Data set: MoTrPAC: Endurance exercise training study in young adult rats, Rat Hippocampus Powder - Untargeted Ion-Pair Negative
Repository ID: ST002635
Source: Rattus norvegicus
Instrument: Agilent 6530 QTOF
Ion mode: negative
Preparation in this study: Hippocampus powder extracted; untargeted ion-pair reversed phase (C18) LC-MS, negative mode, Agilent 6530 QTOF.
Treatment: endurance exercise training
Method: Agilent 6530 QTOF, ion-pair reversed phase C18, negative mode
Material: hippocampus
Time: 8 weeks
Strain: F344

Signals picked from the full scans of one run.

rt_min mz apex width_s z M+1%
10.19 1040.963 1.5e3 6 - -
10.19 766.108 1.4e3 9 1 42
10.19 845.985 1.4e3 8 - -
10.19 455.097 1.1e3 7 - -
10.21 404.132 4.3e3 8 1 24
10.21 722.948 3.2e3 5 - -
10.21 744.128 2.0e3 5 1 37
10.21 338.989 2.0e3 8 - -
10.21 867.967 2.0e3 9 - -
10.21 689.022 2.0e3 5 - -
10.21 889.949 1.2e3 9 - -
10.23 426.112 2.1e3 7 - -
10.24 762.169 2.5e3 7 1 34
10.26 387.025 2.0e3 6 - -
10.26 542.097 1.1e3 5 - -
10.28 435.138 4.7e3 5 1 26
10.28 302.043 3.5e3 7 - -
10.28 299.068 2.5e3 7 - -
10.28 457.118 2.4e3 5 - -
10.28 726.171 2.0e3 7 1 37
10.28 381.072 1.8e3 7 - -
10.28 472.002 1.5e3 7 - -
10.28 784.065 1.5e3 4 - -
10.28 463.077 1.4e3 6 - -
10.28 401.061 1.2e3 4 - -
10.29 444.071 2.4e3 6 - -
10.29 387.022 1.9e3 6 - -
10.29 466.050 1.5e3 6 - -
10.29 346.056 1.2e3 23 - -
10.29 522.990 1.2e3 9 - -
10.33 909.377 2.7e3 7 1 50
10.33 612.948 1.1e3 7 - -
10.34 640.125 1.8e3 6 - -
10.36 683.166 4.9e3 7 1 34
10.36 572.217 2.4e3 6 1 24
10.36 705.148 1.9e3 7 - -
10.36 876.028 1.1e3 5 - -
10.38 637.121 3.9e3 5 1 31
10.38 429.051 2.6e3 6 - -
10.38 717.083 2.2e3 10 - -
10.38 774.074 1.8e3 11 - -
10.38 495.022 1.8e3 9 - -
10.38 854.042 1.7e3 6 - -
10.38 1065.139 1.6e3 4 - -
10.38 432.024 1.5e3 5 - -
10.38 517.091 1.3e3 3 - -
10.38 659.106 1.3e3 5 - -
10.38 612.146 1.2e3 12 - -
10.39 410.043 5.2e3 7 - -
10.39 752.094 3.8e3 8 1 31
10.39 963.195 3.3e3 5 1 45
10.39 1015.162 3.3e3 6 1 37
10.39 665.065 3.0e3 7 - -
10.39 1043.156 2.6e3 6 1 41
10.39 1100.148 1.7e3 6 1 56
10.39 1037.150 1.7e3 6 1 47
10.39 862.371 1.6e3 7 1 37
10.39 998.198 1.5e3 6 - -
10.39 1031.221 1.3e3 5 - -
10.39 672.132 1.2e3 8 - -
10.39 130.945 1.1e3 20 - -
10.39 771.097 1.1e3 8 - -
10.41 941.214 4.9e3 5 1 43
10.41 1158.132 4.9e3 6 1 37
10.41 650.146 4.7e3 7 - -
10.41 1078.166 4.6e3 6 1 46
10.41 96.010 4.3e3 6 - -
10.41 848.054 4.0e3 7 1 34
10.41 1075.183 3.9e3 5 1 40
10.41 730.113 3.7e3 7 1 31
10.41 1056.185 3.5e3 7 1 44
10.41 727.131 3.0e3 6 - -
10.41 933.245 2.9e3 5 1 45
10.41 146.046 2.8e3 6 - -
10.41 991.136 2.5e3 7 1 42
10.41 1174.126 2.4e3 8 1 37
10.41 689.088 2.2e3 5 - -
10.41 68.494 2.0e3 5 - -
10.41 976.218 2.0e3 7 - -
10.41 1188.442 1.8e3 5 1 78
10.41 643.080 1.7e3 6 - -
10.41 401.057 1.7e3 9 - -
10.41 1166.461 1.6e3 5 1 66
10.41 95.159 1.5e3 4 - -
10.41 1072.176 1.5e3 6 - -
10.41 1196.108 1.4e3 10 1 58
10.41 423.038 1.2e3 8 - -
10.41 182.047 1.2e3 4 - -
10.41 663.093 1.2e3 4 - -
10.41 1053.201 1.2e3 6 - -
10.41 550.109 1.2e3 5 - -
10.41 1124.411 1.1e3 5 - -
10.43 68.163 5.2e3 8 - -
10.43 68.329 4.8e3 6 - -
10.43 949.212 4.7e3 5 1 46
10.43 68.079 4.4e3 6 - -
10.43 749.113 4.4e3 5 1 23
10.43 68.412 2.8e3 8 - -
10.43 128.036 2.7e3 6 - -
10.43 95.351 2.4e3 7 - -
